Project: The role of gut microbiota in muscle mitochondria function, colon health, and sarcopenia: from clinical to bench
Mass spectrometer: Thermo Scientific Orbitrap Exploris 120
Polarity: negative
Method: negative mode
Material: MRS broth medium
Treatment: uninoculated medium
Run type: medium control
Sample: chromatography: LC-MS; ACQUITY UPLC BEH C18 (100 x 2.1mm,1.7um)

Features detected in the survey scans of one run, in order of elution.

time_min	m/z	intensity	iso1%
3.68	201.1	7.7e5	-
3.68	640.3	7.4e5	28
3.68	403.2	6.7e5	-
3.68	227.1	4.1e5	-
3.68	311.0	3.3e5	-
3.68	558.3	2.8e5	-
3.68	235.0	2.3e5	-
3.68	72.0	2.2e5	-
3.68	540.2	2.1e5	-
3.68	592.3	1.7e5	-
3.68	153.0	1.7e5	-
3.68	406.2	1.5e5	-
3.68	600.3	1.3e5	-
3.68	322.1	1.2e5	-
3.68	683.3	1.1e5	-
3.68	769.4	1.0e5	-
3.68	705.3	5.6e4	-
3.69	313.1	8.1e5	-
3.69	230.1	6.7e5	-
3.69	474.2	5.1e5	-
3.69	274.1	3.7e5	-
3.69	543.2	1.9e5	-
3.69	615.3	1.9e5	-
3.69	614.3	1.7e5	-
3.69	284.3	7.4e4	-
3.69	369.0	6.3e4	-
3.69	82.0	5.1e4	-
3.71	387.2	7.3e5	15
3.71	268.1	5.1e5	26
3.71	298.1	4.2e5	-
3.71	208.1	4.1e5	-
3.71	355.2	1.7e5	-
3.71	357.1	1.7e5	-
3.71	252.1	1.4e5	-
3.71	595.3	1.4e5	-
3.71	108.1	8.1e4	-
3.72	405.2	6.4e5	-
3.72	811.4	5.5e5	38
3.72	483.2	5.4e5	-
3.72	624.3	4.8e5	32
3.72	137.1	3.9e5	-
3.72	203.0	3.4e5	-
3.72	405.7	3.0e5	-
3.72	139.0	2.4e5	-
3.72	122.1	1.7e5	-
3.72	316.5	1.6e5	-
3.72	642.3	1.3e5	-
3.72	442.7	1.1e5	-
3.72	843.4	1.0e5	-
3.72	495.7	9.9e4	-
3.72	339.1	6.3e4	-
3.72	413.7	5.7e4	-
3.73	489.2	9.4e5	25
3.73	659.3	3.5e5	36
3.73	427.2	2.1e5	-
3.73	169.0	1.4e5	-
3.73	651.3	1.3e5	-
3.73	822.4	1.3e5	62
3.73	828.4	1.1e5	-
3.73	822.9	1.1e5	-
3.74	611.1	1.3e6	25
3.74	278.1	1.1e6	-
3.74	568.3	1.1e6	24
3.74	272.2	7.7e5	-
3.74	517.2	7.2e5	20
3.74	599.3	5.2e5	-
3.74	721.3	2.2e5	42
3.74	182.0	1.6e5	-
3.74	795.3	1.3e5	55
3.74	1143.5	1.0e5	68
3.74	269.2	9.2e4	-
3.74	572.1	8.1e4	-
3.74	695.3	5.9e4	-
3.74	633.1	5.8e4	-
3.74	198.0	5.4e4	-
3.74	886.4	5.3e4	-
3.74	726.3	4.5e4	-
3.75	386.2	1.3e6	-
3.75	598.8	7.9e5	29
3.75	448.2	6.7e5	-
3.75	426.2	3.7e5	-
3.75	636.8	2.7e5	36
3.75	492.2	2.1e5	-
3.75	383.1	1.7e5	-
3.75	637.3	1.6e5	51
3.75	620.3	1.3e5	-
3.75	581.3	6.5e4	-
3.75	92.0	5.7e4	-
3.75	793.4	5.5e4	-
3.75	1090.6	4.9e4	-
3.75	566.3	4.6e4	-
3.76	520.2	6.0e5	-
3.76	430.2	5.0e5	22
3.76	501.3	5.0e5	-
3.76	378.2	4.5e5	-
3.76	70.0	2.8e5	-
3.76	845.4	2.7e5	49
3.76	770.4	2.3e5	-
3.76	349.1	1.9e5	-
3.76	587.2	1.6e5	-
3.76	384.7	1.5e5	-
3.76	718.3	9.1e4	-
3.76	443.7	7.9e4	-
3.76	652.3	7.3e4	45
3.76	282.1	6.7e4	-
3.76	360.7	5.9e4	-
3.77	121.0	1.4e6	-
3.77	315.1	8.3e5	-
3.77	319.1	8.1e5	15
3.77	524.2	6.5e5	23
3.77	550.2	5.4e5	-
3.77	589.1	4.8e5	-
3.77	285.1	3.4e5	-
3.77	554.3	3.1e5	-
3.77	445.2	1.7e5	-
3.77	482.2	1.3e5	-
3.77	891.4	1.3e5	-
3.77	363.1	1.0e5	-
3.77	237.1	8.5e4	-
3.77	872.4	6.1e4	-
3.77	370.1	5.9e4	-
3.78	337.1	1.3e6	26
3.78	261.1	8.1e5	-
3.78	374.1	4.9e5	-
3.78	170.0	2.9e5	-
3.78	665.3	2.7e5	19
3.78	543.2	2.6e5	-
3.78	640.3	1.9e5	-
3.78	868.4	1.5e5	44
3.78	419.2	1.5e5	-
3.78	1005.5	1.3e5	50
3.78	665.8	1.3e5	-
3.78	865.4	1.1e5	48
3.78	439.2	9.4e4	-
3.78	514.2	4.2e4	-
3.79	305.0	9.0e5	-
3.79	159.0	8.8e5	-
3.79	342.2	2.3e5	-
3.79	305.5	2.0e5	-
3.79	507.2	1.5e5	-
3.79	499.0	1.2e5	-
3.79	673.3	1.1e5	-
3.79	699.3	8.3e4	-
3.79	699.8	6.1e4	-
3.79	764.3	5.2e4	-
3.81	326.1	1.8e6	13
3.81	299.1	1.6e6	-
3.81	356.2	1.2e6	14
3.81	367.1	1.1e6	15
3.81	573.2	4.4e5	-
3.81	171.0	3.7e5	-
3.81	450.7	2.6e5	-
3.81	398.1	2.1e5	-
3.81	1062.5	1.7e5	46
3.81	633.2	1.3e5	-
3.81	411.2	1.3e5	-
3.81	563.2	1.3e5	-
3.81	251.0	9.5e4	-
3.81	451.2	8.8e4	-
3.81	708.3	8.1e4	-
3.81	696.3	6.4e4	-
3.82	328.1	9.0e5	15
3.82	129.0	6.9e5	-
3.82	606.8	4.2e5	-
3.82	358.1	3.6e5	-
3.82	607.3	3.3e5	-
3.82	427.2	2.6e5	-
3.82	611.3	1.9e5	31
3.82	390.2	1.0e5	-
3.82	95.0	9.0e4	-
3.82	496.2	8.6e4	-
3.82	642.3	7.4e4	-
3.82	549.2	6.7e4	-
3.83	156.0	1.4e6	-
3.83	296.1	1.2e6	10
3.83	618.3	5.3e5	37
3.83	212.1	5.0e5	-
3.83	765.4	3.1e5	33
3.83	222.1	2.6e5	-
3.83	382.2	2.4e5	-
3.83	140.0	2.3e5	-
3.83	172.1	1.7e5	-
3.83	497.3	1.6e5	-
3.83	572.3	1.5e5	-
3.83	513.3	1.1e5	-
3.83	781.4	9.4e4	-
3.84	114.0	8.4e5	-
3.84	486.2	8.0e5	-
3.84	802.3	6.2e5	32
3.84	744.3	6.0e5	49
3.84	173.0	5.5e5	-
3.84	712.3	4.6e5	42
3.84	628.3	3.3e5	56
3.84	577.2	2.6e5	-
3.84	716.3	2.5e5	-
3.84	270.1	2.1e5	-
3.84	621.8	2.0e5	-
3.84	484.3	1.5e5	-
3.84	506.2	1.4e5	-
3.84	861.9	1.2e5	-
